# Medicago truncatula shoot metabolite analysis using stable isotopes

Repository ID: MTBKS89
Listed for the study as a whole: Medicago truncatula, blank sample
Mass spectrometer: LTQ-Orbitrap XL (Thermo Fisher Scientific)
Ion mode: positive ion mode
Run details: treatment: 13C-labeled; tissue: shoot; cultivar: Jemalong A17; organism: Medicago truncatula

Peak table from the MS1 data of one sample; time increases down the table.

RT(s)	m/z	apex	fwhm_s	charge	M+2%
1338	182.081	2.6e5	11	-	-
1338	325.158	2.2e5	11	-	-
1338	376.179	1.6e5	9	-	-
1338	303.134	1.2e5	9	-	-
1338	306.130	1.2e5	11	-	-
1340	295.093	3.0e5	9	-	-
1340	298.103	2.9e5	11	-	-
1340	297.100	2.7e5	11	-	-
1340	296.096	2.5e5	11	-	-
1340	448.155	1.7e5	11	-	-
1340	446.148	1.5e5	11	-	-
1340	449.158	1.5e5	9	-	-
1340	450.162	1.2e5	7	-	-
1342	440.128	2.4e5	9	-	-
1342	438.122	2.3e5	9	-	-
1342	439.125	2.2e5	9	-	-
1342	441.132	1.7e5	11	-	-
1342	447.152	1.6e5	11	-	-
1342	437.118	1.5e5	9	-	-
1342	442.135	1.4e5	9	-	-
1344	318.192	1.9e5	18	1	-
1344	437.244	1.7e5	9	-	-
1344	436.240	1.5e5	9	-	-
1344	343.207	1.5e5	9	-	-
1344	342.204	1.3e5	9	-	-
1347	125.096	1.2e5	9	-	-
1349	638.356	2.7e5	9	-	-
1349	639.359	2.7e5	9	1	-
1349	637.353	2.4e5	9	-	-
1349	636.349	1.8e5	9	-	-
1349	511.309	1.3e5	11	-	-
1349	635.346	1.2e5	9	-	-
1349	510.305	1.2e5	11	-	-
1354	520.307	5.9e5	9	-	-
1354	519.303	4.0e5	9	-	-
1354	518.300	3.0e5	9	-	-
1354	517.297	2.1e5	9	-	-
1354	516.293	1.8e5	9	-	-
1354	544.295	1.6e5	9	-	-
1354	546.302	1.6e5	9	-	-
1354	545.298	1.6e5	9	-	-
1354	515.290	1.5e5	9	-	-
1354	514.287	1.5e5	9	-	-
1354	513.283	1.5e5	9	-	-
1354	547.305	1.2e5	9	-	-
1354	543.292	1.2e5	9	-	-
1354	420.223	1.2e5	11	-	-
1358	439.125	2.5e5	11	-	-
1358	438.122	2.4e5	11	-	-
1358	147.138	1.8e5	16	-	-
1358	497.263	1.6e5	9	-	-
1358	329.190	1.4e5	9	-	-
1358	330.193	1.4e5	9	-	-
1358	496.260	1.4e5	9	-	-
1358	498.266	1.3e5	9	1	-
1358	446.148	1.3e5	11	-	-
1358	436.240	1.3e5	11	-	-
1358	448.155	1.2e5	11	-	-
1358	436.115	1.2e5	9	-	-
1358	442.135	1.2e5	11	-	-
1361	440.128	2.2e5	11	-	-
1361	437.118	1.8e5	11	-	-
1361	441.132	1.4e5	11	-	-
1361	447.152	1.3e5	9	-	-
1363	220.083	1.9e5	11	-	-
1363	642.335	1.8e5	11	-	-
1363	219.581	1.4e5	11	-	-
1363	380.191	1.2e5	11	-	-
1365	404.222	6.5e5	11	1	-
1365	417.235	6.4e5	11	-	-
1365	398.202	6.2e5	11	-	-
1365	420.245	6.0e5	11	1	-
1365	423.194	4.3e5	11	-	-
1365	383.201	4.2e5	11	-	-
1365	424.197	4.2e5	11	-	-
1365	416.232	4.0e5	11	-	-
1365	422.191	4.0e5	11	-	-
1365	384.205	3.7e5	11	-	-
1365	397.199	3.4e5	11	-	-
1365	425.201	3.1e5	11	-	-
1365	382.198	2.9e5	11	-	-
1365	415.229	2.9e5	11	-	-
1365	385.208	2.8e5	11	-	-
1365	714.334	2.5e5	9	1	-
1365	421.187	2.5e5	11	-	-
1365	381.195	2.3e5	11	-	-
1365	420.184	1.8e5	11	-	-
1365	220.585	1.8e5	11	1	-
1365	446.270	1.6e5	11	-	-
1365	386.212	1.6e5	11	-	-
1365	426.204	1.6e5	11	-	-
1365	447.273	1.5e5	11	-	-
1365	643.338	1.5e5	9	1	-
1365	414.225	1.4e5	11	-	-
1365	396.195	1.4e5	11	-	-
1365	445.267	1.3e5	11	-	-
1367	321.145	5.2e5	9	-	-
1367	322.148	3.9e5	9	-	-
1367	392.214	2.5e5	11	-	-
1367	375.187	2.4e5	11	-	-
1367	323.152	2.4e5	9	-	-
1367	324.155	1.9e5	9	-	-
1367	391.211	1.9e5	11	-	-
1367	381.169	1.8e5	11	-	-
1367	379.162	1.8e5	11	-	-
1367	374.184	1.7e5	11	-	-
1367	393.217	1.6e5	11	-	-
1367	325.158	1.5e5	9	-	-
1367	376.191	1.5e5	11	-	-
1367	378.159	1.4e5	11	-	-
1367	388.192	1.4e5	11	-	-
1367	335.192	1.3e5	9	-	-
1367	256.084	1.2e5	11	-	-
1367	333.185	1.2e5	9	-	-
1369	646.202	4.6e5	11	-	-
1369	380.165	1.8e5	11	-	-
1369	382.172	1.7e5	9	-	-
1369	643.192	1.7e5	11	-	-
1369	377.155	1.3e5	11	-	-
1369	389.196	1.3e5	11	-	-
1372	647.206	4.3e5	11	-	-
1372	645.199	3.9e5	11	-	-
1372	629.145	3.7e5	11	1	-
1372	648.209	3.3e5	11	1	13
1372	628.142	2.6e5	9	-	-
1372	625.132	2.5e5	11	-	-
1372	626.135	2.4e5	11	-	-
1372	644.196	2.4e5	11	-	-
1372	627.139	2.2e5	11	-	-
1372	631.152	2.0e5	11	-	-
1372	632.155	1.7e5	9	-	-
1372	633.159	1.3e5	11	-	-
1372	634.162	1.3e5	9	-	-
1372	635.166	1.3e5	11	1	-
1381	525.332	6.5e5	9	-	-
1381	526.336	6.1e5	9	-	-
1381	524.329	5.4e5	9	-	-
1381	527.339	4.8e5	9	1	-
1381	523.325	4.6e5	9	-	-
1381	522.322	3.0e5	7	-	-
1381	127.112	2.4e5	12	-	-
1381	521.319	2.2e5	7	-	-
1381	373.200	1.9e5	12	-	-
1381	505.265	1.9e5	9	1	25
1381	372.196	1.9e5	12	-	-
1381	520.315	1.8e5	9	-	-
1381	516.302	1.6e5	9	-	-
1381	517.305	1.6e5	9	-	-
1381	371.193	1.5e5	12	-	-
1381	515.299	1.5e5	9	-	-
1381	514.295	1.5e5	9	-	-
1381	518.309	1.4e5	9	-	-
1381	361.200	1.4e5	9	-	-
1381	362.203	1.3e5	9	-	-
1381	374.203	1.3e5	12	-	-
1381	513.292	1.2e5	9	-	-
1383	417.226	3.4e5	12	-	-
1383	418.229	3.0e5	12	-	-
1383	416.223	2.6e5	12	-	-
1383	446.261	1.2e5	12	-	-
1385	145.122	6.1e5	9	1	-
1385	400.200	5.1e5	9	-	-
1385	401.203	5.0e5	9	-	-
1385	399.196	4.2e5	9	-	-
1385	402.206	3.1e5	9	-	-
1385	398.193	2.7e5	9	-	-
1385	419.233	1.8e5	12	-	-
1385	415.219	1.6e5	12	-	-
1385	422.181	1.5e5	12	-	-
1385	423.185	1.3e5	12	-	-
1385	397.189	1.3e5	9	-	-
1385	445.257	1.2e5	12	-	-
1388	120.056	1.4e5	12	-	-
1388	989.497	1.2e5	7	1	-
1392	255.097	3.2e5	10	1	-
1392	306.192	1.9e5	28	1	-
1392	262.121	1.6e5	10	-	-
1392	263.124	1.4e5	10	-	-
1392	261.117	1.3e5	10	-	-
1395	253.090	3.4e5	10	-	-
1395	254.094	3.3e5	10	-	-
1395	252.087	1.6e5	10	-	-
1396	373.181	6.5e5	10	-	-
1396	358.180	5.9e5	10	-	-
1396	395.163	5.7e5	10	-	-
1396	418.239	5.4e5	10	-	-
1396	238.074	4.4e5	10	-	-
1396	207.071	3.7e5	10	-	-
1396	355.170	3.6e5	10	-	-
1396	206.569	3.4e5	10	-	-
1396	339.166	2.9e5	10	-	-
1396	372.177	2.8e5	10	-	-
1396	765.391	2.8e5	8	-	-
1396	394.160	2.6e5	8	-	-
1396	207.573	2.6e5	10	-	-
1396	237.070	2.4e5	10	-	-
1396	388.201	2.4e5	10	-	-
1396	417.235	2.2e5	8	-	-
1396	338.163	2.2e5	10	-	-
1396	420.291	2.1e5	10	-	-
